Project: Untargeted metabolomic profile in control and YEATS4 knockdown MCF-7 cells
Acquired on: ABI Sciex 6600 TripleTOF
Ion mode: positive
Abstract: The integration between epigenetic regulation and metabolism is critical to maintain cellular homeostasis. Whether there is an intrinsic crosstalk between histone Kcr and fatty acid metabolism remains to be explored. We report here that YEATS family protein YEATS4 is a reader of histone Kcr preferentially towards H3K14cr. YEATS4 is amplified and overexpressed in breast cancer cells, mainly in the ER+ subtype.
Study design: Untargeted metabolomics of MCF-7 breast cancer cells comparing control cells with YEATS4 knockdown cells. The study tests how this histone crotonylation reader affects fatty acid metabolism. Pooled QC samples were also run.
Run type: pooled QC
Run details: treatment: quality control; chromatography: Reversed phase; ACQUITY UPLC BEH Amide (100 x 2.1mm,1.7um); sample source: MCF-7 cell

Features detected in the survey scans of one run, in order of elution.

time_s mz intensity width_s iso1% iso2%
304 966.683 4.2e3 4 30 -
304 804.704 4.2e3 4 40 -
304 866.714 4.2e3 5 - -
304 908.643 4.1e3 5 34 -
304 862.752 3.8e3 4 - -
304 724.831 3.5e3 3 - -
304 1062.680 3.5e3 4 - -
304 812.639 3.5e3 7 - -
304 1066.643 3.4e3 5 - -
304 1064.663 3.3e3 5 - -
304 638.757 3.2e3 4 - -
304 738.723 3.1e3 5 - -
304 532.865 2.9e3 3 - -
304 722.755 2.9e3 5 - -
304 639.753 2.8e3 4 - -
304 740.708 2.8e3 4 - -
304 591.750 2.8e3 5 - -
304 1002.656 2.8e3 4 - -
304 689.733 2.8e3 4 - -
304 739.715 2.6e3 5 - -
304 737.733 2.6e3 3 - -
304 960.732 2.6e3 4 - -
304 1006.613 2.5e3 7 60 87
304 641.732 2.5e3 5 - -
304 1102.622 2.5e3 5 49 -
304 669.771 2.5e3 4 - -
304 659.720 2.5e3 5 - -
304 1068.627 2.4e3 6 - -
304 807.686 2.4e3 5 - -
304 748.648 2.4e3 8 - -
304 759.687 2.4e3 3 - -
304 690.726 2.3e3 5 - -
304 660.712 2.2e3 5 - -
304 838.687 2.2e3 3 - -
304 391.965 2.1e3 5 - -
304 787.715 2.0e3 3 - -
304 902.685 2.0e3 5 - -
304 839.677 2.0e3 5 - -
304 560.749 1.9e3 5 - -
304 907.648 1.9e3 5 - -
